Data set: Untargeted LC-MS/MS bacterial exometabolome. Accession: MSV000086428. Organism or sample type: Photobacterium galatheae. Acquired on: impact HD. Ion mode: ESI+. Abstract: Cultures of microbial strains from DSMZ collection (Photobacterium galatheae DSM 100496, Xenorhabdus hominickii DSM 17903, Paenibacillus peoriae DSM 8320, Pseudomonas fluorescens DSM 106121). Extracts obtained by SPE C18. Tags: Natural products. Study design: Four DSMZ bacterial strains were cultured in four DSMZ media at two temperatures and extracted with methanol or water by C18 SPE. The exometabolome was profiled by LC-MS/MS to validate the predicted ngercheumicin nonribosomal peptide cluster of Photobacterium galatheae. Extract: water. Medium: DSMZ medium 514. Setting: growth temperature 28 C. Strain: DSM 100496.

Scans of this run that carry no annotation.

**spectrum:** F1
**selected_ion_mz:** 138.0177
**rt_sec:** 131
#m/z;RA
64.9844;153
92.0028;1000
93.0070;108
98.9302;53
110.0160;30
120.0036;872
121.0090;96
//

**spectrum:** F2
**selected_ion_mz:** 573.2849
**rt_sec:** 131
#m/z;RA
70.0144;70
83.9955;63
86.0127;132
127.0468;361
132.0297;136
155.0470;162
171.0433;180
173.0608;80
185.0996;125
189.0575;341
201.0966;313
213.0962;197
224.0809;67
229.0915;159
270.1227;72
286.0855;584
286.1225;262
290.1097;80
304.1355;159
354.0725;75
371.1814;242
372.1880;126
385.1636;206
394.1917;118
399.1781;342
400.1815;65
412.2152;84
413.2090;74
417.1998;65
440.2073;115
456.1983;75
474.2153;1000
475.2142;302
498.2529;87
571.2730;73
573.2867;287
//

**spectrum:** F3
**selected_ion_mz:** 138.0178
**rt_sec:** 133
#m/z;RA
64.9847;131
92.0026;1000
93.0059;97
98.9311;83
110.0172;40
120.0041;711
121.0084;61
//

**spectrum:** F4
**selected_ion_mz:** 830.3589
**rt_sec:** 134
#m/z;RA
155.0476;94
169.1009;247
189.0562;143
242.0926;84
256.1037;129
274.1210;244
286.0810;112
341.1682;133
357.1275;266
359.1104;85
369.1652;130
383.1774;131
414.1505;88
425.1975;94
440.2045;112
462.1880;93
470.2563;412
471.2661;121
509.2291;125
527.2443;304
529.1812;306
537.2261;192
555.2399;451
556.2419;159
584.2634;86
586.2163;85
612.2628;334
613.2635;97
614.2809;320
642.2734;657
643.2802;270
658.3036;94
699.2937;106
828.3762;1000
828.4564;84
830.3613;374
//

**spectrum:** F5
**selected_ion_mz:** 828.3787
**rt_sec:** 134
#m/z;RA
155.0478;50
169.1015;52
187.0405;80
189.0569;126
217.0985;86
254.1285;81
274.1203;285
286.1216;57
341.1731;103
357.1290;112
369.1630;88
383.1819;85
405.1661;76
408.1753;68
413.1578;104
426.1891;87
470.2550;376
471.2558;140
472.1680;81
509.2359;93
527.2443;261
528.2480;53
529.1865;148
537.2281;136
555.2393;421
556.2440;123
584.2708;55
594.2557;88
612.2601;259
613.2668;62
614.2812;165
615.2816;51
642.2750;432
643.2829;94
699.2937;86
828.3793;1000
//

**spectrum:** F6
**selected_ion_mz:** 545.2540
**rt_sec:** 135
#m/z;RA
86.0128;113
86.0478;120
87.0175;21
132.0302;23
143.0438;100
145.0256;23
147.0389;36
155.0548;27
171.0447;262
187.0426;23
187.0787;39
189.0602;52
197.1009;26
244.1058;49
260.1033;1000
261.1070;133
262.1100;27
286.0827;27
302.0838;23
312.1375;21
337.0949;26
//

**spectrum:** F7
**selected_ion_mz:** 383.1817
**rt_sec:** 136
#m/z;RA
70.0131;551
71.0173;44
83.9966;111
84.0338;24
95.9987;36
100.0312;21
113.0312;68
116.0280;26
127.0472;83
141.0296;144
155.0476;116
169.0301;179
169.1021;384
170.0348;26
170.1042;45
183.0463;125
205.0544;21
215.1136;1000
216.1163;122
220.0849;52
226.1287;37
238.0954;66
253.0656;22
266.0920;163
267.0966;31
272.1424;33
289.0890;29
299.0708;23
317.0745;22
337.1773;63
338.1788;20
343.1078;22
361.1162;23
//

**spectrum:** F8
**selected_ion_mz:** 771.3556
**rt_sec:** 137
#m/z;RA
70.0128;101
155.0470;205
169.1006;205
197.0999;88
217.0935;382
254.1275;81
256.1091;122
274.1200;315
302.0816;130
318.1150;83
326.1566;62
335.1183;120
341.1662;136
353.1273;142
369.1647;129
381.1270;68
383.1824;90
405.1700;73
452.2066;564
453.2058;93
470.2203;355
470.2530;360
471.2351;70
480.2007;229
481.2029;80
498.2180;360
499.2220;116
509.2297;61
527.2412;140
527.2817;138
537.2221;190
538.2294;69
555.2357;393
556.2471;89
642.2934;108
771.3586;1000
//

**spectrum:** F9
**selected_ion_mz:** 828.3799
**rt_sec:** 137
#m/z;RA
145.0240;71
169.1023;198
189.0585;186
215.1122;62
217.0924;213
242.0930;70
254.1301;105
256.1042;108
274.1182;217
341.1700;139
357.1222;74
359.1052;108
369.1674;173
398.1958;66
413.1508;93
426.1845;150
427.1537;81
456.1638;75
470.2554;408
471.2581;120
509.2313;122
527.2469;369
529.1790;62
537.2277;214
538.2220;64
555.2397;500
556.2444;161
584.2742;90
594.2554;86
612.2633;363
613.2643;146
614.2883;83
642.2750;306
643.3165;89
810.3619;99
828.3791;1000
//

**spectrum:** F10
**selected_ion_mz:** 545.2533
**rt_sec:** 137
#m/z;RA
86.0127;150
86.0480;101
120.0403;24
129.0608;24
132.0283;79
143.0444;120
147.0401;94
155.0463;81
171.0456;271
173.0229;68
187.0401;33
187.0784;111
189.0589;94
200.1184;25
228.0826;31
229.0960;29
239.0831;24
244.1071;52
258.1220;51
260.1044;1000
261.1026;103
262.1071;33
286.0874;31
286.1214;61
299.1029;28
303.0957;30
318.1166;24
337.0854;25
399.1776;40
411.1912;25
416.1162;26
427.1470;32
429.2188;25
439.1053;27
531.1577;31
542.2852;24
//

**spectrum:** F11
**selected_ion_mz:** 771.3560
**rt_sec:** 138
#m/z;RA
155.0474;262
169.1016;382
171.0435;75
197.0971;83
217.0929;342
227.0435;83
252.0758;90
254.1297;160
256.1082;153
270.0907;129
274.1214;411
302.0818;177
318.1146;114
353.1341;115
354.1338;77
356.1385;73
369.1651;166
381.1301;115
399.1469;116
452.2062;486
453.2065;152
470.2177;382
470.2500;372
471.2256;93
471.2564;78
480.2032;207
498.2153;255
509.2326;87
527.2682;109
537.2294;234
555.2428;226
556.2388;75
581.2067;78
614.2729;98
642.2809;136
771.3576;1000
//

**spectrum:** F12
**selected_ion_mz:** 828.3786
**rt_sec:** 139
#m/z;RA
155.0476;94
169.1036;202
189.0587;61
217.0923;202
254.1316;91
256.1109;92
274.1187;282
301.1045;51
318.1147;52
323.1539;63
341.1716;169
359.1079;125
369.1638;196
383.1814;119
426.1885;109
438.1602;51
470.2541;403
471.2578;114
480.1996;69
509.2280;77
527.2429;213
528.2863;47
537.2262;126
539.2379;52
555.2402;405
556.2428;135
566.2500;71
594.2522;96
595.2608;56
612.2614;316
613.2616;109
614.2815;66
642.3066;260
658.3120;48
810.3636;77
828.3810;1000
//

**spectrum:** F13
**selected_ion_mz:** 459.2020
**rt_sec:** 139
#m/z;RA
72.0293;43
86.0124;109
86.0481;395
116.0300;68
127.0473;53
129.0712;45
130.0112;84
132.0275;913
133.0308;39
141.0303;70
143.0806;56
155.9986;58
158.0118;1000
159.0096;48
159.0805;61
168.0563;43
169.0264;64
170.0288;37
171.0463;46
173.0276;62
173.0629;45
185.0625;65
185.0974;49
187.0417;103
189.0610;136
197.1014;65
213.0605;43
215.0415;910
216.0443;113
245.0845;63
245.1266;76
270.1245;66
282.1269;120
300.1401;152
437.1278;49
457.1684;40
//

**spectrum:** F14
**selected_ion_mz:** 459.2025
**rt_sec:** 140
#m/z;RA
86.0105;65
86.0480;571
116.0289;84
127.0480;44
129.0263;39
129.0655;50
130.0110;104
131.9685;38
132.0282;738
141.0311;60
143.0811;112
145.0296;51
147.0402;39
155.0462;48
155.9967;83
158.0110;1000
159.0145;60
169.0277;71
173.0237;68
173.0606;101
185.0641;99
187.0409;99
189.0584;167
197.0267;49
205.0639;46
213.0609;146
215.0404;664
216.0470;62
229.1294;50
240.1108;41
245.0924;41
270.1232;83
271.1259;49
282.1276;36
300.1362;57
457.1643;63
//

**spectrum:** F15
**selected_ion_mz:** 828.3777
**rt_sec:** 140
#m/z;RA
155.0477;94
169.1035;68
189.0588;100
217.0921;103
218.0955;61
254.1304;84
274.1197;126
302.0852;53
328.1369;48
341.1643;129
356.1358;54
357.1272;48
359.1084;67
369.1700;113
370.1663;77
383.1810;57
413.1573;68
414.1587;49
426.1890;146
440.2063;64
452.2046;73
456.1598;53
470.2510;300
471.2631;52
509.2305;101
527.2429;237
537.2264;194
555.2380;509
556.2382;124
584.2668;53
612.2579;251
613.2644;118
614.2791;59
642.3005;84
810.3732;70
828.3798;1000
//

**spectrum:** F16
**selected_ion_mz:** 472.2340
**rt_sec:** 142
#m/z;RA
70.0123;142
86.0117;93
86.0481;265
102.0096;38
116.0293;49
127.0473;704
128.0501;70
132.0266;113
143.0808;30
155.0473;800
155.0837;97
156.0516;54
157.0518;28
169.0273;35
171.0444;28
173.0240;33
173.0612;49
183.0835;50
187.0785;1000
188.0807;97
189.0585;466
190.0636;30
198.0985;30
201.0954;476
202.0995;103
213.0942;31
226.0975;29
227.0780;96
229.0962;86
230.0584;34
244.1071;576
245.1099;103
246.1092;30
381.2046;104
437.1915;29
472.2386;48
//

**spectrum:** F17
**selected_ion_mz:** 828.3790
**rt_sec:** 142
#m/z;RA
132.0281;142
155.0462;208
169.1037;120
217.0939;224
254.1290;117
256.1079;115
270.0901;107
274.1206;171
302.0803;91
341.1702;232
359.1112;122
360.1130;104
369.1667;113
383.1814;84
413.1544;99
427.1419;83
452.2060;148
456.1632;128
470.2525;264
471.2556;89
509.2292;116
527.2456;300
528.2776;95
537.2218;130
538.2301;82
555.2424;408
556.2469;97
584.2654;112
594.2562;90
595.2523;93
612.2610;453
613.2670;124
642.3032;79
699.3007;101
810.3663;84
828.3809;1000
//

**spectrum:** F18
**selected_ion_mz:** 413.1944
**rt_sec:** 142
#m/z;RA
70.0135;25
83.9962;54
86.0123;168
86.0481;195
87.0521;23
120.0378;22
132.0274;1000
133.0313;72
136.0257;32
141.0288;43
143.0817;40
144.0281;22
152.0083;23
169.0305;87
229.1308;22
245.1305;31
247.0922;20
254.1232;26
266.0941;28
337.0985;21
//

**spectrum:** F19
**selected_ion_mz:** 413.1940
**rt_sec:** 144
#m/z;RA
83.9959;21
86.0125;134
86.0482;202
113.0283;23
132.0273;1000
133.0308;87
141.0280;37
143.0821;22
169.0307;50
254.1270;24
//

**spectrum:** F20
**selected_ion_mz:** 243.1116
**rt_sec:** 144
#m/z;RA
83.9960;967
86.0484;514
98.9308;1000
116.9446;638
118.9794;88
119.9783;58
120.0438;63
122.0304;60
132.0303;63
132.0626;125
134.9585;279
136.9943;100
138.0563;55
152.0734;71
152.9735;128
160.0005;58
162.0250;81
197.1012;117
200.9887;190
214.9946;83
//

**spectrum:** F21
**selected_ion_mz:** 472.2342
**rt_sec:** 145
#m/z;RA
70.0120;99
86.0481;356
102.0097;57
127.0480;457
129.0662;56
132.0269;450
143.0818;103
155.0476;698
155.0823;59
156.0590;83
171.0471;54
173.0627;87
183.0833;125
187.0777;1000
188.0805;143
189.0561;250
198.0933;60
201.0592;78
201.0953;829
211.0432;57
211.0822;107
226.0581;112
226.0955;85
227.0790;134
229.0552;131
229.0942;142
229.1307;156
231.0562;62
244.1062;687
245.1030;59
268.1128;59
286.1562;65
296.1360;50
318.1244;53
358.1235;53
472.2286;69
//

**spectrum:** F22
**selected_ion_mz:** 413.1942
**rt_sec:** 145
#m/z;RA
86.0120;152
86.0483;196
132.0273;1000
133.0305;85
136.0376;108
141.0294;40
143.0824;23
169.0292;40
//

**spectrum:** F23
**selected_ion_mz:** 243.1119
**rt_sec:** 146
#m/z;RA
83.9959;1000
85.0024;35
86.0114;42
86.0488;797
95.9969;36
98.9309;477
100.9650;93
116.9449;265
118.9774;57
119.9817;52
120.9365;38
132.0648;270
134.9574;249
135.9975;59
136.9929;53
151.9660;36
152.0740;49
152.9720;65
157.9822;37
160.0138;53
162.0188;40
171.0110;39
182.9779;49
185.9628;67
187.9975;40
197.1046;90
206.0126;43
227.0115;58
//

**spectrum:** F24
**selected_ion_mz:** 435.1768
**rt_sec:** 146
#m/z;RA
72.0286;20
113.0290;20
120.0398;36
129.0636;31
132.0271;189
132.0653;21
136.0428;24
145.0249;20
154.0131;67
173.0246;28
186.1001;19
188.0421;24
190.0307;68
191.0150;36
201.0920;24
204.0464;18
209.0287;122
224.0216;19
225.0570;19
231.0923;23
245.0695;23
259.0829;26
267.1124;28
275.1070;27
276.1133;177
277.1158;21
278.1249;21
304.1088;132
305.1123;29
319.0977;18
322.1221;603
323.1198;58
324.1232;32
391.1970;21
425.1592;38
435.1777;1000
//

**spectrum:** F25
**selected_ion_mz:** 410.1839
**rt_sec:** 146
#m/z;RA
83.9958;34
86.0121;110
86.0483;190
132.0273;1000
136.0382;229
141.0301;50
169.0290;51
245.1300;21
//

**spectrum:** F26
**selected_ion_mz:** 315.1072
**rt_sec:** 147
#m/z;RA
95.0022;23
98.9306;51
102.0488;39
104.9896;301
105.9958;30
114.0134;26
116.9449;35
132.0074;23
134.9593;34
147.0810;34
149.0243;1000
150.0277;107
156.0418;28
199.2482;27
223.0481;28
241.0434;26
252.0899;28
274.9542;40
292.9727;37
//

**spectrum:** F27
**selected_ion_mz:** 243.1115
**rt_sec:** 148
#m/z;RA
83.9956;1000
84.9976;30
86.0480;611
87.0516;34
98.9305;166
116.9437;104
118.9778;23
129.0256;26
132.0634;198
134.9580;52
141.9829;22
152.0733;24
152.9709;34
169.9834;21
175.9961;21
197.1003;86
200.9880;30
206.0079;34
//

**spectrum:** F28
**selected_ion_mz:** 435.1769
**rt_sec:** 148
#m/z;RA
86.0107;39
86.0485;43
87.0534;20
120.0419;32
132.0272;146
132.0620;48
133.0321;23
136.0378;35
145.0248;30
147.0409;23
154.0128;105
156.0658;27
173.0251;56
185.0411;21
189.0568;33
190.0292;53
191.0156;37
191.0375;22
195.0588;24
197.0990;72
209.0271;121
229.0726;19
243.1101;86
252.9530;23
262.0787;26
267.1146;22
276.1165;140
277.1099;20
304.1120;164
305.1133;19
306.0833;18
316.0697;21
322.1211;561
323.1255;89
358.1214;26
435.1777;1000
//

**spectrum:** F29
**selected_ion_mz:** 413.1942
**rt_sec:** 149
#m/z;RA
86.0121;152
86.0486;250
132.0273;1000
133.0299;62
136.0376;40
141.0296;26
169.0286;58
254.1276;22
//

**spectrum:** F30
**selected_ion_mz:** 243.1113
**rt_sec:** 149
#m/z;RA
83.9951;784
86.0486;1000
87.0473;56
97.0235;50
98.9313;848
102.9242;59
116.9451;469
118.9778;108
119.9177;46
120.0407;87
122.9732;58
132.0638;231
134.9590;416
136.9914;107
152.9729;151
157.9783;70
160.0122;48
176.9765;56
187.9943;128
197.0973;67
//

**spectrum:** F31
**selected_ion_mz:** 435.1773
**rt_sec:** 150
#m/z;RA
83.9943;58
86.0490;111
114.0134;61
120.0406;73
129.0603;61
132.0284;96
134.0344;51
136.0406;156
145.0229;65
147.0401;82
156.0688;68
175.0796;51
187.1170;78
189.0554;58
190.0281;106
191.0140;101
196.0599;57
197.0979;76
209.0308;65
211.0759;54
230.1020;55
231.0914;80
239.0725;56
243.1098;100
268.1121;64
275.0992;96
276.1096;131
289.1079;51
304.1137;138
305.0964;57
322.1248;436
323.1271;63
324.1334;62
418.1649;51
435.1762;1000
//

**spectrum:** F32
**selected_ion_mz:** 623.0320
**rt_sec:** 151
#m/z;RA
289.9247;52
291.9209;43
331.9383;75
351.9472;78
353.9427;39
393.9595;160
413.9660;114
415.9634;113
455.9803;152
457.9757;51
475.9875;206
477.9816;340
540.0026;854
541.0057;89
558.0147;311
559.0180;39
623.0317;1000
//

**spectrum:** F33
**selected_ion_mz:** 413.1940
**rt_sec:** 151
#m/z;RA
72.0297;188
84.0337;67
86.0117;75
86.0490;519
87.0531;36
113.0261;30
114.0129;34
116.0292;526
128.0694;45
131.0425;33
132.0275;1000
132.0610;47
133.0318;34
136.0385;117
140.0431;31
141.0289;57
143.0793;36
159.0402;31
159.0794;286
169.0293;71
170.0317;33
173.0979;227
174.1010;30
183.0831;471
184.0821;38
185.0642;39
187.0424;35
187.0742;50
197.1023;40
201.0953;375
202.0988;34
215.1113;96
245.0819;33
254.1683;48
272.1458;30
282.1594;176
//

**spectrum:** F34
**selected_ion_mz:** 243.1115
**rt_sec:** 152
#m/z;RA
83.9965;964
84.9989;62
86.0485;1000
98.9304;884
102.9255;68
116.9445;709
118.9788;198
120.0372;52
120.9727;53
132.0646;146
134.9610;220
138.9793;61
152.9723;176
156.9590;65
156.9917;88
157.9764;58
161.0037;78
176.9766;73
177.0142;61
197.0987;92
200.9870;125
//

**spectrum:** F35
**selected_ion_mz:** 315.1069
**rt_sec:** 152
#m/z;RA
83.9974;29
84.0317;32
93.0254;33
98.9297;80
104.9901;316
110.0287;55
123.0793;36
127.0474;29
129.0641;37
132.0289;131
134.9593;79
149.0243;1000
150.0293;102
152.0352;33
157.0588;34
168.9983;29
191.0434;29
194.9707;46
196.0206;29
212.9823;40
292.9700;65
//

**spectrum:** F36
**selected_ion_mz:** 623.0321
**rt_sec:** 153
#m/z;RA
289.9259;55
331.9394;81
351.9451;62
393.9600;140
413.9680;121
415.9615;109
455.9802;145
457.9774;44
475.9888;159
477.9831;283
540.0027;733
541.0043;96
558.0146;311
623.0316;1000
//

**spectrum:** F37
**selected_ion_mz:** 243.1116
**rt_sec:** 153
#m/z;RA
83.9958;319
84.0344;51
86.0483;416
95.0406;58
98.9309;1000
100.9630;49
116.9455;516
120.0418;58
132.0647;100
134.9599;229
136.9904;77
141.0273;47
152.9738;114
156.9930;54
159.0030;53
175.0492;49
185.9651;52
193.9523;45
197.1067;55
198.9521;55
200.9881;127
//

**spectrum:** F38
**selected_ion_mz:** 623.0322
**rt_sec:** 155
#m/z;RA
291.9214;41
331.9390;76
351.9473;52
393.9601;153
413.9661;107
415.9630;144
455.9790;157
457.9742;49
475.9865;168
477.9832;310
478.9831;42
540.0021;796
541.0067;91
558.0141;290
623.0325;1000
//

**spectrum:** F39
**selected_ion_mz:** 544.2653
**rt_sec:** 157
#m/z;RA
86.0120;89
86.0482;84
114.0140;30
129.0636;52
132.0273;1000
133.0307;76
145.0244;32
152.1095;24
173.0259;40
173.0623;45
187.0790;32
189.0582;47
190.0525;25
201.0617;67
215.1118;27
240.0756;20
244.1077;32
245.1253;68
258.0900;24
286.1229;37
299.1574;68
300.1653;24
378.6661;20
386.1956;36
458.1788;26
464.7301;44
465.2384;28
471.2186;25
478.7339;22
501.2286;22
544.2654;35
//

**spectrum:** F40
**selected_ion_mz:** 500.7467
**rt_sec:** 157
#m/z;RA
84.0294;43
86.0117;95
86.0470;146
120.0403;42
127.0454;36
129.0619;98
132.0276;1000
133.0306;42
145.0271;34
171.0840;60
173.0221;46
186.0948;64
188.0747;69
189.0571;49
197.1004;52
199.0815;34
201.0957;35
225.0982;36
229.1284;42
242.1283;35
243.1122;40
245.0902;217
245.1262;65
258.1211;34
286.1191;63
299.1561;170
300.1513;41
318.1107;39
327.1526;42
367.2208;32
379.1711;35
396.1781;31
414.1881;47
421.2212;53
439.2430;37
500.7509;46
//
